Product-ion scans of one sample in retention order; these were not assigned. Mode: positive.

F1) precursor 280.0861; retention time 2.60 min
|ProductMz|INTENSITY|
|:---|:---|
|86.0601|14|
|90.9766|3|
|111.0264|100|
|112.0343|8|
|113.0421|11|
|159.0298|89|
|188.9224|3|
|198.0207|3|
|232.0840|3|
|239.0891|32|
|280.0855|18|

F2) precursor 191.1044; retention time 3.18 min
|ProductMz|INTENSITY|
|:---|:---|
|105.9632|6|
|106.9761|5|
|116.9662|7|
|139.9823|11|
|140.0297|14|
|150.0145|5|
|167.9646|5|
|167.9768|20|
|168.0249|18|
|191.1043|100|

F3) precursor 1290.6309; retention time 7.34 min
|ProductMz|INTENSITY|
|:---|:---|
|91.9055|5|
|147.1174|4|
|239.0470|3|
|270.7523|3|
|337.0227|23|
|393.0865|15|
|413.0516|3|
|469.1192|7|
|525.1815|34|
|581.2439|80|
|637.3064|100|
|637.4119|6|
|978.4376|3|

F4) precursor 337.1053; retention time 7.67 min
|ProductMz|INTENSITY|
|:---|:---|
|77.9376|3|
|80.9480|10|
|337.1049|100|

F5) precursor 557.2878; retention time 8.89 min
|ProductMz|INTENSITY|
|:---|:---|
|90.9768|2|
|201.0886|100|
|219.0996|6|
|226.9514|3|
|379.1871|11|
|557.2870|32|

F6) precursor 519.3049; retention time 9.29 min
|ProductMz|INTENSITY|
|:---|:---|
|91.0713|5|
|147.0858|5|
|263.0684|100|
|277.0831|11|
|307.0581|8|
|393.7154|6|
|411.3631|5|
|478.3409|8|
|487.2803|20|

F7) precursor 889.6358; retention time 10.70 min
|ProductMz|INTENSITY|
|:---|:---|
|79.0545|6|
|81.0701|5|
|91.0543|8|
|93.0699|16|
|95.0855|8|
|105.0697|6|
|107.0851|4|
|119.0855|4|
|129.1406|4|
|317.2092|5|
|587.4114|12|
|591.1515|5|
|613.4229|9|
|889.6359|100|

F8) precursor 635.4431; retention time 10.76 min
|ProductMz|INTENSITY|
|:---|:---|
|95.0854|3|
|99.8551|2|
|161.0944|5|
|331.2034|3|
|347.1982|74|
|362.2216|42|
|387.2330|4|
|448.2743|3|
|517.0514|2|
|635.4436|100|

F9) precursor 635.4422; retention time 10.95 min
|ProductMz|INTENSITY|
|:---|:---|
|91.9067|1|
|120.8914|1|
|161.0941|6|
|275.1393|1|
|305.1916|2|
|307.1667|2|
|321.1814|2|
|369.0566|1|
|397.2509|8|
|413.2455|32|
|428.2694|14|
|541.5312|1|
|605.4317|2|
|635.4437|100|

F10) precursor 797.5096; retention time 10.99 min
|ProductMz|INTENSITY|
|:---|:---|
|91.9037|11|
|95.0848|6|
|122.0747|5|
|134.9331|6|
|219.0637|6|
|267.9073|7|
|325.1401|6|
|383.1828|12|
|427.2122|8|
|441.2246|13|
|502.7240|6|
|749.5540|14|
|779.5023|22|
|797.5121|100|

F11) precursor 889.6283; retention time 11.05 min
|ProductMz|INTENSITY|
|:---|:---|
|79.0546|9|
|81.0701|10|
|91.0543|11|
|91.9061|6|
|93.0699|12|
|105.0697|6|
|107.0856|10|
|121.1011|8|
|145.1009|7|
|290.7273|5|
|587.4108|7|
|611.4008|10|
|641.4525|7|
|889.6342|100|

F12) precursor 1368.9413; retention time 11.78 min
|ProductMz|INTENSITY|
|:---|:---|
|327.0776|5|
|383.1408|18|
|439.2034|46|
|495.2659|100|
|551.3286|59|
|607.3912|60|
|663.4539|89|

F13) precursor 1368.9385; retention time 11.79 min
|ProductMz|INTENSITY|
|:---|:---|
|327.0780|4|
|383.1413|18|
|439.2037|50|
|495.2659|100|
|551.3286|54|
|607.3912|58|
|663.4540|85|

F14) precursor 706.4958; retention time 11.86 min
|ProductMz|INTENSITY|
|:---|:---|
|91.9057|2|
|107.0858|2|
|109.1012|2|
|121.1013|2|
|327.0785|11|
|383.1413|26|
|439.2032|45|
|495.2660|100|
|551.3282|52|
|607.3911|56|
|663.4537|37|

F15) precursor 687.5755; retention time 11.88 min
|ProductMz|INTENSITY|
|:---|:---|
|157.1922|4|
|431.3288|100|
|619.5279|26|
|687.5695|74|

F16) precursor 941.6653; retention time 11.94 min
|ProductMz|INTENSITY|
|:---|:---|
|79.0544|12|
|91.0544|17|
|93.0699|13|
|95.0857|7|
|105.0699|8|
|117.0700|8|
|119.0855|10|
|385.2761|9|
|416.3048|7|
|416.7203|8|
|613.4222|15|
|639.4349|17|
|776.6369|7|
|941.6611|100|

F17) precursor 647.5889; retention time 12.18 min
|ProductMz|INTENSITY|
|:---|:---|
|109.1013|2|
|193.1201|100|
|237.1100|52|

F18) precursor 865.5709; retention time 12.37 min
|ProductMz|INTENSITY|
|:---|:---|
|81.0698|3|
|112.0741|3|
|218.1753|3|
|355.9022|3|
|817.6121|19|
|847.5635|19|
|865.5701|100|

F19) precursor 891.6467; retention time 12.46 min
|ProductMz|INTENSITY|
|:---|:---|
|79.0543|50|
|81.0701|79|
|91.0543|100|
|92.9037|31|
|93.0702|72|
|95.0856|67|
|105.0698|50|
|107.0851|36|
|132.9227|36|
|135.1163|35|
|150.8589|31|
|307.6866|36|
|460.0866|35|
|589.4182|45|

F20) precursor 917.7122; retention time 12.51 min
|ProductMz|INTENSITY|
|:---|:---|
|79.0546|6|
|81.0700|11|
|93.0700|10|
|95.0854|11|
|105.0696|6|
|109.1012|6|
|119.0849|7|
|121.1012|6|
|225.8915|6|
|271.0802|6|
|319.2240|9|
|404.6689|6|
|637.4790|15|
|917.7153|100|

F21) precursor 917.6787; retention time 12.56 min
|ProductMz|INTENSITY|
|:---|:---|
|79.0546|7|
|81.0701|11|
|91.0545|6|
|91.9062|5|
|93.0699|10|
|95.0855|8|
|105.0697|7|
|109.1011|8|
|121.1013|5|
|319.2250|8|
|637.4811|13|
|638.2645|5|
|641.4600|7|
|917.6911|100|

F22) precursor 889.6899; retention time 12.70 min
|ProductMz|INTENSITY|
|:---|:---|
|81.0703|5|
|91.0538|5|
|95.0854|8|
|109.1008|5|
|112.9631|4|
|281.9562|4|
|341.2090|11|
|353.4058|4|
|374.9225|4|
|445.8370|5|
|468.4171|4|
|633.4477|9|
|635.4636|13|
|889.6877|100|

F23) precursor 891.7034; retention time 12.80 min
|ProductMz|INTENSITY|
|:---|:---|
|79.0545|9|
|81.0703|11|
|95.0856|14|
|105.0700|6|
|109.1015|9|
|200.2433|8|
|253.7497|6|
|423.8738|6|
|529.0880|6|
|535.4557|6|
|635.4603|12|
|782.8919|6|
|878.9549|7|
|891.7009|100|

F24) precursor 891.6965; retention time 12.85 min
|ProductMz|INTENSITY|
|:---|:---|
|81.0700|12|
|84.0941|4|
|91.0544|5|
|93.0700|6|
|95.0855|7|
|121.1010|10|
|613.4803|9|
|632.0762|6|
|635.4581|12|
|838.9113|6|
|881.6256|7|
|891.7000|100|

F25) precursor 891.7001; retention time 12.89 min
|ProductMz|INTENSITY|
|:---|:---|
|79.0546|8|
|81.0701|5|
|93.0699|10|
|95.0857|12|
|121.1009|6|
|131.0852|5|
|175.1292|4|
|201.0884|4|
|635.4630|8|
|770.2263|5|
|891.7006|100|

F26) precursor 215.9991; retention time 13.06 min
|ProductMz|INTENSITY|
|:---|:---|
|87.9771|100|
|91.9024|6|
|91.9075|3|
|111.1176|3|
|123.0805|4|
|173.9887|66|
|174.1022|3|
|175.0348|5|
|211.8269|3|

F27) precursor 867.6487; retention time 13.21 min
|ProductMz|INTENSITY|
|:---|:---|
|75.8863|5|
|79.0545|12|
|81.0701|7|
|91.9055|7|
|95.0857|8|
|108.9498|6|
|123.9919|5|
|328.1467|6|
|492.8014|6|
|567.4415|11|
|589.4222|12|
|617.4542|10|
|867.6497|100|

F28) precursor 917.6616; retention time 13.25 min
|ProductMz|INTENSITY|
|:---|:---|
|81.0701|6|
|91.0546|6|
|91.9023|7|
|93.0701|8|
|95.0858|10|
|105.0699|6|
|119.0855|7|
|133.1008|6|
|613.4267|10|
|615.4378|13|
|667.4758|7|
|720.9160|6|
|864.3322|4|
|917.6693|100|

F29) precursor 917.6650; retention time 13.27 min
|ProductMz|INTENSITY|
|:---|:---|
|79.0545|6|
|81.0700|9|
|91.0545|9|
|93.0700|13|
|95.0856|8|
|105.0698|4|
|107.0856|5|
|117.0698|9|
|131.0857|6|
|133.1008|5|
|226.0969|4|
|613.4183|5|
|615.4384|14|
|917.6651|100|

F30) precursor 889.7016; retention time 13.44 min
|ProductMz|INTENSITY|
|:---|:---|
|81.0701|16|
|91.0543|17|
|91.9043|10|
|93.0699|11|
|95.0855|15|
|107.0856|9|
|109.1012|11|
|119.0859|9|
|121.1014|9|
|131.0861|9|
|133.1015|10|
|259.2054|18|
|596.4799|14|
|889.6906|100|

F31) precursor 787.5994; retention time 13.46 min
|ProductMz|INTENSITY|
|:---|:---|
|91.9056|3|
|187.0369|2|
|487.3181|5|
|488.3247|11|
|489.3252|11|
|515.3107|4|
|516.3199|18|
|517.3239|19|
|703.4055|3|
|787.5983|100|

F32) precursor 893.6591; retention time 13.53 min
|ProductMz|INTENSITY|
|:---|:---|
|79.0545|10|
|91.9045|11|
|93.0698|10|
|95.0856|9|
|119.0313|5|
|197.0266|5|
|474.1256|6|
|533.8438|7|
|579.0169|6|
|615.4430|15|
|619.4693|7|
|893.6636|100|

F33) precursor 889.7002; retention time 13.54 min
|ProductMz|INTENSITY|
|:---|:---|
|81.0702|13|
|91.0542|9|
|93.0700|12|
|95.0860|10|
|105.0698|6|
|121.1009|6|
|135.1171|8|
|317.2090|9|
|341.2086|6|
|597.4858|6|
|598.4958|11|
|633.4507|13|
|635.4637|6|
|889.6880|100|

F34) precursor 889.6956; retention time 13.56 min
|ProductMz|INTENSITY|
|:---|:---|
|79.0545|12|
|81.0701|15|
|91.0544|13|
|93.0700|13|
|95.0854|11|
|119.0855|7|
|121.1013|10|
|133.1011|6|
|174.1320|6|
|317.2086|8|
|341.2097|17|
|598.4906|8|
|635.4591|7|
|889.6914|100|

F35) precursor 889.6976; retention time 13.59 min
|ProductMz|INTENSITY|
|:---|:---|
|79.0544|9|
|81.0702|14|
|91.0544|8|
|93.0700|13|
|95.0856|16|
|109.1013|10|
|119.0854|6|
|121.1012|6|
|161.1327|6|
|317.2097|7|
|341.2084|12|
|598.4891|6|
|633.4484|12|
|889.6915|100|

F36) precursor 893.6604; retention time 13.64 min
|ProductMz|INTENSITY|
|:---|:---|
|79.0543|7|
|93.0702|12|
|95.0853|6|
|103.8678|5|
|133.1015|5|
|172.1805|6|
|172.2249|5|
|427.7784|5|
|615.4370|12|
|723.2060|5|
|893.6653|100|

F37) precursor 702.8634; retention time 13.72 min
|ProductMz|INTENSITY|
|:---|:---|
|90.9767|34|
|158.9641|44|
|226.9516|100|
|294.9384|6|
|362.9265|22|
|430.9136|5|

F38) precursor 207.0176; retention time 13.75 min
|ProductMz|INTENSITY|
|:---|:---|
|115.9641|100|
|116.9719|7|
|133.9746|38|
|138.9801|2|
|156.9907|10|
|165.1138|2|
|165.9910|8|
|184.0016|16|
|207.0177|2|

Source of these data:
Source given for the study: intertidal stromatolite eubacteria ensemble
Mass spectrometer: Q Exactive
Preparation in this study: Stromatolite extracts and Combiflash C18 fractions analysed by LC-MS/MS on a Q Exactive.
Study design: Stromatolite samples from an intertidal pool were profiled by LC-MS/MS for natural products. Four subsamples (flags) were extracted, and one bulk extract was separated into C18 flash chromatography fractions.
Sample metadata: setting: intertidal pool
Study: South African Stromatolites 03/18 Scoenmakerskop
